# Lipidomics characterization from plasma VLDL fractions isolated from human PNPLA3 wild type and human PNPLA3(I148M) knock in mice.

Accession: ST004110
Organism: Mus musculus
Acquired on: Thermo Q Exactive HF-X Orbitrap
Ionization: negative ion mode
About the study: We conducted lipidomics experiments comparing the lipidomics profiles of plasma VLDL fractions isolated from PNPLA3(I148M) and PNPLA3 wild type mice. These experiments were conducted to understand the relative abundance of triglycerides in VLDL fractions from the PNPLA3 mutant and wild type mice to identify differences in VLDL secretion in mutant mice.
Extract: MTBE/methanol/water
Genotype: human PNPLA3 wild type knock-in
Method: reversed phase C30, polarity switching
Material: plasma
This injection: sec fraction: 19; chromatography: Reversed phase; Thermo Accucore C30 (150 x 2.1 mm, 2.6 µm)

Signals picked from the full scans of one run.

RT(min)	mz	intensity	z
18.90	248.9323	9.0e4	-
18.90	733.6854	8.6e4	-
18.91	278.1111	1.4e5	-
18.91	238.9320	1.1e5	-
18.91	466.9451	1.0e5	-
18.91	514.8940	9.0e4	-
18.93	539.4855	9.3e4	-
18.93	756.9460	9.2e4	-
18.94	677.6213	1.1e5	-
18.94	591.5731	1.0e5	-
18.96	249.0014	3.3e5	-
18.96	428.1020	1.1e5	-
18.96	586.8383	1.1e5	-
18.96	241.0946	9.8e4	-
18.96	567.5622	9.0e4	-
18.97	374.9074	9.7e4	-
18.99	345.9829	1.1e5	-
18.99	498.7853	8.7e4	-
19.00	641.5985	1.1e5	-
19.02	249.0232	1.6e5	-
19.02	342.0536	1.1e5	-
19.02	552.9428	9.9e4	-
19.02	1965.9329	9.7e4	-
19.02	471.9436	9.0e4	-
19.02	1866.9467	8.1e4	-
19.03	582.9097	9.6e4	-
19.03	588.8358	9.2e4	-
19.05	521.4948	2.2e5	-
19.05	763.6061	1.2e5	-
19.05	521.9150	9.9e4	-
19.05	625.6059	8.1e4	-
19.05	301.5251	8.1e4	-
19.06	315.1429	8.2e4	-
19.08	1733.9458	1.6e5	-
19.08	539.5301	1.2e5	-
19.08	204.9700	8.9e4	-
19.09	248.9449	3.3e5	-
19.09	609.5633	1.4e5	-
19.09	1265.9819	1.3e5	-
19.09	287.0696	1.2e5	-
19.09	427.1567	9.3e4	-
19.10	756.6750	1.1e5	-
19.12	492.8566	1.2e5	-
19.12	556.8724	1.1e5	-
19.12	531.4425	1.1e5	-
19.12	624.8611	1.0e5	-
19.12	840.9469	9.6e4	-
19.13	525.4522	1.2e5	-
19.13	654.6128	1.1e5	-
19.13	241.0947	1.1e5	-
19.13	541.5093	9.7e4	-
19.13	230.0416	9.7e4	-
19.15	246.9776	9.7e4	-
19.15	1965.9311	9.3e4	-
19.16	224.8899	1.7e5	-
19.16	699.5007	1.0e5	-
19.18	604.8521	1.4e5	-
19.18	756.9461	1.3e5	-
19.19	525.5144	1.1e5	-
19.19	281.9863	9.5e4	-
19.22	1039.9054	3.3e5	1
19.22	313.0467	1.1e5	-
19.22	1466.9716	1.0e5	-
19.22	539.4863	8.1e4	-
19.24	306.9195	1.3e5	-
19.24	243.0605	1.3e5	-
19.24	248.8300	1.2e5	-
19.25	794.9521	1.3e5	-
19.25	250.1600	1.1e5	-
19.25	300.0817	1.0e5	-
19.25	779.7505	9.1e4	-
19.27	737.5836	1.5e5	-
19.27	705.6534	1.2e5	-
19.27	569.5403	1.2e5	-
19.27	514.9218	1.1e5	-
19.28	605.5892	9.8e4	-
19.30	719.5878	1.6e5	1
19.30	526.4745	1.4e5	-
19.30	635.5557	1.4e5	-
19.30	238.9319	9.6e4	-
19.30	458.8951	9.1e4	-
19.30	230.0417	8.6e4	-
19.30	506.8721	8.2e4	-
19.31	535.5105	1.6e5	-
19.31	641.5996	1.3e5	-
19.31	681.6411	1.1e5	-
19.31	265.1478	1.1e5	-
19.31	294.1795	1.0e5	-
19.31	426.9514	9.8e4	-
19.32	342.0534	1.1e5	-
19.32	697.6581	1.1e5	-
19.32	527.4445	1.1e5	-
19.32	610.5885	1.1e5	-
19.32	514.8941	1.0e5	-
19.32	534.9313	9.3e4	-
19.34	248.9494	3.0e5	-
19.34	227.0282	1.2e5	-
19.34	361.0828	8.8e4	-
19.35	471.9431	1.1e5	-
19.35	399.1506	8.2e4	-
19.37	588.8356	1.1e5	-
19.37	349.8752	1.0e5	-
19.37	374.9070	8.4e4	-
19.38	498.7854	1.2e5	-
19.38	397.3691	1.0e5	-
19.40	224.8880	2.0e5	-
19.40	492.8565	1.4e5	-
19.40	262.9898	1.2e5	-
19.40	300.9762	1.0e5	-
19.41	231.1102	1.1e5	-
19.43	1866.9469	1.0e5	-
19.43	691.6985	1.0e5	-
19.43	542.8554	1.0e5	-
19.43	467.9486	1.0e5	-
19.43	315.1425	8.3e4	-
19.46	273.1207	1.2e5	-
19.47	557.8343	1.3e5	-
19.48	248.9449	3.0e5	-
19.48	553.5458	9.8e4	-
19.50	677.6219	1.8e5	-
19.50	249.2137	1.4e5	-
19.50	710.6506	1.2e5	-
19.50	208.0726	1.2e5	-
19.50	278.1111	1.2e5	-
19.50	591.5730	1.1e5	-
19.50	264.9344	9.2e4	-
19.50	266.9105	9.1e4	-
19.51	713.6220	1.4e5	-
19.51	525.5164	1.1e5	-
19.51	317.9657	1.1e5	-
19.51	497.4214	9.4e4	-
19.51	536.5141	8.6e4	-
19.53	203.0600	1.1e5	-
19.53	371.9018	1.0e5	-
19.53	663.5870	9.2e4	-
19.54	248.9383	2.5e5	-
19.54	250.1600	1.3e5	-
19.54	665.6487	1.2e5	-
19.54	756.9463	1.2e5	-
19.54	522.9112	1.1e5	-
19.54	259.9359	1.1e5	-
19.54	427.1568	1.0e5	-
19.54	230.0416	9.4e4	-
19.56	249.0019	3.0e5	-
19.56	569.5403	1.3e5	-
19.56	372.1273	1.0e5	-
19.56	472.9131	9.6e4	-
19.57	248.8267	1.1e5	-
19.57	375.0984	1.1e5	-
19.57	238.0081	1.0e5	-
19.59	238.9319	1.2e5	-
19.59	807.7811	1.2e5	-
19.59	678.6239	1.0e5	-
19.60	456.8982	1.4e5	-
19.60	647.5124	1.1e5	-
19.60	860.5918	1.1e5	-
19.60	384.0835	9.0e4	-
19.60	638.6204	8.5e4	-
19.60	202.9289	8.4e4	-
19.62	250.9808	1.5e5	-
19.62	414.1250	1.0e5	-
19.62	397.3689	9.5e4	-
19.62	633.6195	8.5e4	-
19.62	426.9512	8.0e4	-
19.65	664.6708	1.4e5	-
19.65	1866.9443	9.0e4	-
19.65	486.9527	8.4e4	-
19.65	514.8946	8.3e4	-
19.66	773.6424	1.1e5	-
19.66	727.6494	1.0e5	-
19.66	733.6836	8.3e4	-
19.67	1265.9832	1.3e5	-
19.69	619.4809	1.4e5	-
19.69	514.9219	1.1e5	-
19.69	526.4743	1.1e5	-
19.69	678.6862	8.7e4	-
19.70	1733.9443	1.1e5	-
19.70	300.9761	1.1e5	-
19.70	467.9483	8.6e4	-
19.72	259.9360	1.2e5	-
19.72	506.8729	1.0e5	-
19.72	471.9435	8.8e4	-
19.72	315.0820	8.7e4	-
19.73	838.9490	1.1e5	-
19.73	300.0819	9.8e4	-
19.73	669.6302	9.4e4	-
19.75	526.4935	9.6e4	-
19.75	367.9072	9.4e4	-
19.76	794.9521	1.2e5	-
19.76	1466.9723	9.3e4	-
19.76	669.4934	8.5e4	-
19.78	656.9497	1.1e5	-
19.79	248.9449	3.2e5	-
19.79	313.0467	1.5e5	-
19.79	426.9853	1.2e5	-
19.79	315.1425	9.8e4	-
19.79	248.8262	9.5e4	-
19.81	245.9891	1.2e5	-
19.81	244.1067	1.0e5	-
19.81	375.1642	8.8e4	-
